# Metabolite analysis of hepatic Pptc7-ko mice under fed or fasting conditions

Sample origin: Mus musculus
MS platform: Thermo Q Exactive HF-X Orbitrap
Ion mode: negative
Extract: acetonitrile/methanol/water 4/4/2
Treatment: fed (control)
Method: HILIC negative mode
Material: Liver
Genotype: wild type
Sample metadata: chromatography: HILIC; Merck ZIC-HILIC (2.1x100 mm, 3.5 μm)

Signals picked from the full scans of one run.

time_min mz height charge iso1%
14.32 172.917 6.1e5 - -
14.34 76.969 1.2e6 - -
14.37 136.990 2.5e6 - -
14.39 154.965 7.8e5 - -
14.39 172.915 7.3e5 - -
14.40 84.950 1.5e6 - -
14.42 76.969 1.1e6 - -
14.46 140.985 1.3e6 - -
14.47 95.979 1.4e6 - -
14.49 136.990 2.5e6 - -
14.49 91.029 1.3e6 - -
14.53 396.864 8.8e5 - -
14.57 84.950 1.6e6 - -
14.58 116.927 7.0e5 - -
14.63 134.046 1.0e6 - -
14.66 120.037 1.1e6 - -
14.67 335.902 7.8e5 - -
14.70 154.966 8.2e5 - -
14.71 84.950 1.5e6 - -
14.71 76.969 1.2e6 - -
14.78 68.013 5.4e5 - -
14.79 173.000 7.2e5 - -
14.82 84.950 1.6e6 - -
14.83 336.898 2.5e6 - -
14.83 96.969 1.8e6 - -
14.83 136.935 6.5e5 - -
14.84 91.029 1.2e6 - -
14.88 136.990 2.5e6 - -
14.88 172.998 7.5e5 - -
14.89 155.036 8.1e5 - -
14.90 124.001 7.5e5 - -
14.92 91.029 1.3e6 - -
14.97 87.008 5.9e5 - -
15.03 120.037 1.2e6 - -
15.03 295.920 1.1e6 - -
15.03 130.956 9.2e5 - -
15.04 140.985 8.7e5 - -
15.13 91.029 1.1e6 - -
15.13 236.918 5.5e5 - -
15.14 88.039 1.2e6 - -
15.16 136.935 7.0e5 - -
15.17 155.946 2.7e6 - -
15.17 154.966 9.1e5 - -
15.18 154.964 7.3e5 - -
15.18 172.914 6.9e5 - -
15.19 84.950 1.7e6 - -
15.27 87.008 5.6e5 - -
15.28 136.990 2.6e6 - -
15.29 68.013 5.8e5 - -
15.30 91.029 1.1e6 1 13
15.34 140.985 1.5e6 - -
15.35 136.935 6.5e5 - -
15.35 96.959 5.6e5 - -
15.38 84.950 1.6e6 - -
15.41 91.029 1.3e6 - -
15.41 76.969 1.3e6 - -
15.41 172.999 7.7e5 - -
15.41 172.914 5.7e5 - -
15.45 353.857 7.1e5 - -
15.45 136.935 6.5e5 - -
15.50 133.013 1.3e6 - -
15.50 155.038 7.6e5 - -
15.50 173.000 6.5e5 - -
15.53 76.969 1.1e6 - -
15.60 136.990 2.6e6 - -
15.61 154.965 8.8e5 - -
15.62 91.029 1.2e6 - -
15.62 234.983 7.6e5 - -
15.64 101.023 2.0e6 - -
15.65 74.024 9.0e5 - -
15.66 155.035 9.1e5 - -
15.68 210.931 4.8e6 - -
15.68 432.832 3.5e6 - -
15.68 315.927 3.1e6 - -
15.68 140.985 1.3e6 - -
15.68 451.874 8.1e5 - -
15.70 136.990 2.4e6 - -
15.70 136.935 6.4e5 - -
15.73 214.913 7.0e5 - -
15.75 154.876 3.1e6 - -
15.75 172.810 2.8e6 - -
15.75 233.152 1.1e6 - -
15.76 116.024 1.3e6 - -
15.77 68.013 5.5e5 - -
15.80 140.985 1.3e6 - -
15.80 76.969 1.2e6 - -
15.81 84.950 1.6e6 - -
15.81 91.029 1.2e6 - -
15.82 172.915 8.0e5 - -
15.83 509.812 3.7e6 - -
15.83 469.885 3.6e6 - -
15.83 628.746 3.4e6 - -
15.83 136.990 2.7e6 - -
15.83 551.768 2.4e6 - -
15.83 393.904 1.8e6 - -
15.83 209.933 1.4e6 1 13
15.83 313.898 1.3e6 - -
15.83 547.863 1.2e6 - -
15.83 491.801 1.1e6 - -
15.83 295.887 9.9e5 - -
15.83 196.902 7.2e5 - -
15.83 689.713 6.7e5 - -
15.83 414.874 6.0e5 - -
15.83 354.854 5.6e5 - -
15.84 116.927 6.3e5 - -
15.91 352.857 2.5e6 - -
15.91 629.746 1.6e6 - -
15.91 287.911 1.1e6 - -
15.91 76.969 1.1e6 - -
15.91 470.885 1.1e6 - -
15.92 140.985 1.2e6 - -
15.92 154.966 8.7e5 - -
15.94 211.931 5.5e5 - -
15.95 101.023 1.9e6 - -
15.95 88.039 1.9e6 - -
15.96 173.000 7.1e5 - -
15.97 136.935 6.9e5 - -
15.99 76.969 1.1e6 - -
16.02 172.917 7.5e5 - -
16.04 136.935 7.5e5 - -
16.04 84.950 1.5e6 - -
16.04 76.969 1.1e6 - -
16.05 120.037 1.3e6 - -
16.06 155.124 2.4e6 - -
16.06 173.103 2.2e6 1 11
16.06 232.694 1.6e6 - -
16.06 433.831 8.7e5 - -
16.06 310.546 7.0e5 - -
16.06 311.253 5.6e5 - -
16.08 155.037 8.5e5 - -
16.08 173.000 6.8e5 - -
16.11 136.990 2.6e6 - -
16.11 366.885 9.2e5 - -
16.11 471.882 7.5e5 - -
16.12 96.976 9.1e5 - -
16.13 140.985 1.3e6 - -
16.16 75.008 6.2e5 - -
16.19 91.029 1.1e6 - -
16.20 76.969 1.2e6 - -
16.24 140.985 1.2e6 - -
16.25 91.029 1.2e6 - -
16.26 234.928 2.2e6 - -
16.29 173.000 7.8e5 - -
16.30 293.945 2.7e6 1 13
16.31 154.967 9.6e5 - -
16.32 136.990 2.5e6 - -
16.32 237.957 5.9e5 - -
16.33 76.969 1.3e6 - -
16.33 450.843 1.1e6 - -
16.33 766.690 5.5e5 - -
16.34 552.766 2.2e6 - -
16.34 364.889 2.0e6 - -
16.34 630.744 1.4e6 - -
16.34 688.713 1.4e6 - -
16.34 474.840 8.1e5 - -
16.34 690.711 6.1e5 - -
16.34 374.861 6.0e5 - -
16.35 373.897 1.5e6 - -
16.36 84.950 1.6e6 - -
16.36 492.799 9.4e5 - -
16.37 136.935 7.7e5 - -
16.38 155.128 1.1e6 - -
16.38 173.107 9.9e5 - -
16.39 136.990 2.6e6 - -
16.42 274.880 1.8e6 - -
16.42 140.985 1.3e6 - -
16.43 337.898 6.6e5 - -
16.44 237.950 1.6e6 - -
16.44 294.895 6.0e5 - -
16.44 631.743 5.6e5 - -
16.45 155.035 9.7e5 - -
16.50 91.029 1.2e6 - -
16.51 172.998 8.3e5 - -
16.53 136.935 6.6e5 - -
16.55 373.864 1.5e6 - -
16.55 511.809 9.3e5 - -
16.57 173.000 6.8e5 - -
16.60 76.969 1.3e6 - -
16.60 115.039 6.1e5 - -
16.61 140.985 1.4e6 - -
16.62 136.990 2.6e6 - -
16.66 136.935 7.6e5 - -
16.71 140.985 1.4e6 - -
16.71 154.965 9.2e5 - -
16.71 172.915 7.8e5 - -
16.74 120.037 1.3e6 - -
16.74 76.969 1.2e6 - -
16.74 136.935 6.5e5 - -
16.75 91.029 1.2e6 - -
16.75 124.001 5.9e5 - -
16.77 154.967 8.6e5 - -
16.77 155.037 7.8e5 - -
16.84 76.969 1.1e6 - -
16.88 140.985 1.4e6 - -
16.91 136.990 2.6e6 - -
16.92 76.969 1.2e6 - -
16.96 136.935 6.9e5 - -
16.98 156.943 1.7e6 - -
16.98 172.916 8.2e5 - -
16.98 294.895 5.9e5 - -
16.98 448.846 4.2e6 - -
16.98 310.956 3.0e6 - -
16.98 510.810 2.9e6 - -
16.98 490.802 2.9e6 - -
16.98 288.909 2.8e6 - -
16.98 294.942 1.9e6 - -
16.98 370.922 1.6e6 - -
16.98 140.985 1.5e6 - -
16.98 414.821 1.2e6 - -
17.03 155.037 9.4e5 - -
17.04 154.967 8.4e5 - -
17.04 610.790 8.3e5 - -
17.04 314.895 5.9e5 - -
17.05 449.845 1.3e6 - -
17.05 553.765 8.0e5 - -
17.07 136.935 7.3e5 - -
17.09 136.990 2.8e6 - -
17.09 311.956 5.6e5 - -
17.10 76.969 1.2e6 - -
17.13 442.866 6.0e5 - -
17.16 136.990 2.5e6 - -
17.16 91.029 1.1e6 - -
17.18 76.969 1.1e6 - -
17.23 136.935 7.7e5 - -
17.23 140.985 1.4e6 - -
17.23 140.907 1.2e6 - -
17.23 172.916 8.3e5 - -
17.25 154.965 1.0e6 - -
17.27 173.000 8.1e5 - -
17.28 319.063 6.4e5 - -
17.29 131.082 4.7e6 - -
17.29 136.990 2.5e6 - -
17.29 227.101 9.6e5 - -
17.30 75.008 7.2e5 - -
17.30 241.086 6.7e5 - -
17.32 120.037 1.2e6 - -
17.37 172.915 7.7e5 - -
17.42 214.968 1.2e6 - -
17.45 120.037 1.3e6 - -
17.45 91.029 1.1e6 - -
17.45 124.001 6.2e5 - -
17.49 95.979 1.7e6 - -
17.49 155.035 9.7e5 - -
17.49 136.935 6.4e5 - -
17.52 136.990 2.7e6 - -
17.55 154.966 9.6e5 - -
17.56 155.038 8.2e5 - -
17.59 234.975 2.5e6 - -
17.59 76.969 1.4e6 - -
17.59 82.953 4.4e6 - -
17.60 236.953 2.2e6 - -
17.68 91.029 1.1e6 - -
17.69 141.123 9.8e5 - -
17.70 136.990 2.6e6 - -
17.70 140.985 1.3e6 - -
17.85 120.037 1.1e6 - -
17.88 76.969 1.2e6 - -
17.89 157.005 2.8e6 - -
17.90 136.935 6.8e5 - -
17.95 233.978 3.1e6 - -
17.95 140.985 1.5e6 - -
17.95 154.966 1.0e6 - -
17.96 172.916 7.9e5 - -
17.97 174.961 2.6e6 - -
18.05 136.935 6.1e5 - -
18.06 276.931 5.9e5 - -
18.07 95.979 1.7e6 - -
18.07 120.037 1.3e6 - -
18.07 175.953 8.5e5 - -
18.08 91.029 1.1e6 - -
18.09 136.990 2.8e6 - -
18.09 155.037 8.7e5 - -
18.10 173.000 7.2e5 - -
18.10 76.969 1.3e6 - -
18.11 129.055 6.2e5 - -
18.12 136.935 6.3e5 - -
18.17 140.985 1.5e6 - -
18.25 136.990 2.6e6 - -
18.25 154.966 9.6e5 - -
18.31 91.029 1.1e6 - -
18.31 133.013 5.9e5 - -
18.32 172.998 7.9e5 - -
18.33 88.987 1.2e6 - -
18.33 129.055 5.9e5 - -
18.35 95.979 1.6e6 - -
18.36 103.039 8.1e5 - -
18.36 136.935 6.6e5 - -
18.36 155.038 7.6e5 - -
18.36 173.000 6.8e5 - -
18.39 130.956 1.1e6 - -
18.39 154.967 8.6e5 - -
18.40 140.985 1.4e6 - -
18.45 96.969 9.3e5 - -
18.49 91.029 1.1e6 - -
18.49 140.985 1.3e6 - -
18.50 120.037 1.1e6 - -
18.54 136.935 6.4e5 - -
18.55 140.985 1.5e6 - -
18.60 154.967 9.1e5 - -
18.60 103.039 7.9e5 - -
18.62 136.990 2.7e6 - -
18.67 155.037 8.1e5 - -
18.67 173.000 6.9e5 - -
18.77 236.992 5.5e5 - -
18.78 112.985 7.9e5 - -
18.81 140.985 1.4e6 - -
18.81 154.965 8.8e5 - -
18.81 172.914 7.0e5 - -
18.83 84.950 1.5e6 - -
18.83 120.037 1.2e6 - -
18.86 76.969 1.1e6 - -
18.87 154.966 9.0e5 - -
18.87 172.916 7.3e5 - -
18.88 84.950 1.4e6 - -
18.88 90.027 5.8e5 - -
18.91 75.008 6.9e5 - -
18.92 101.023 1.4e6 - -
18.92 134.046 1.3e6 - -
18.92 88.039 1.1e6 - -
18.92 74.024 6.3e5 - -
18.93 155.037 9.0e5 - -
18.96 136.935 7.0e5 - -
18.96 116.927 5.8e5 - -
18.97 87.008 6.5e5 - -
18.99 154.966 9.5e5 - -
19.03 76.969 1.1e6 - -
19.05 136.990 2.5e6 - -
19.05 91.029 1.1e6 - -
19.11 154.875 2.6e6 - -
19.11 155.124 2.0e6 - -
19.11 172.809 1.9e6 - -
19.11 173.103 1.6e6 - -
19.11 140.907 1.1e6 - -
19.11 232.693 1.1e6 - -
19.11 233.152 8.9e5 - -
19.12 103.039 6.8e5 - -
19.14 76.968 7.0e5 - -
19.16 201.025 2.8e6 - -
19.20 140.985 1.4e6 - -
19.21 76.969 1.0e6 - -
19.24 172.917 6.6e5 - -
19.24 136.935 6.3e5 - -
19.25 173.000 6.9e5 - -
19.26 84.950 1.3e6 - -
19.28 127.000 9.9e5 - -
19.29 140.985 1.5e6 - -
19.31 76.969 1.0e6 - -
19.31 155.128 6.6e5 - -
19.32 156.004 4.7e6 - -
19.32 136.990 2.5e6 - -
19.32 84.950 1.6e6 - -
19.41 115.039 8.1e5 - -
19.43 155.035 9.4e5 - -
19.43 172.999 7.2e5 - -
19.50 75.008 7.4e5 - -
19.51 154.966 8.9e5 - -
19.54 129.055 5.7e5 - -
19.56 91.029 1.1e6 - -
19.57 172.997 6.2e5 - -
19.59 120.037 1.2e6 - -
19.59 76.969 1.0e6 - -
19.60 136.990 2.4e6 - -
19.62 154.967 7.7e5 - -
19.66 172.917 6.8e5 - -
19.69 140.985 1.3e6 - -
19.69 136.935 6.0e5 - -
19.72 120.037 1.3e6 - -
19.76 172.809 1.8e6 - -
19.76 76.969 1.1e6 - -
19.76 232.693 9.9e5 - -
19.80 136.990 2.6e6 - -
19.80 120.037 1.2e6 - -
19.80 91.029 9.6e5 - -
19.85 120.037 1.1e6 - -
19.87 84.950 1.3e6 - -
19.88 91.029 1.1e6 - -
19.89 76.969 1.0e6 - -
19.90 172.999 6.5e5 - -
19.94 140.985 1.5e6 - -
19.98 95.979 1.6e6 - -
19.98 140.985 1.4e6 - -
19.98 120.037 1.1e6 - -
19.98 172.917 6.7e5 - -
20.00 88.987 1.4e6 - -
20.03 91.029 1.0e6 - -
20.03 173.000 6.4e5 - -
20.04 154.966 9.0e5 - -
20.07 142.019 4.2e6 - -
20.07 120.037 1.1e6 - -
20.08 154.875 2.6e6 - -
20.08 172.809 2.0e6 - -
20.08 155.124 1.9e6 - -
20.08 173.103 1.4e6 - -
20.08 140.907 1.3e6 - -
20.08 232.693 1.1e6 - -
20.08 141.123 9.5e5 - -
20.08 155.128 6.8e5 - -
20.09 155.036 9.4e5 - -
20.11 130.956 1.1e6 - -
20.11 172.998 6.8e5 - -
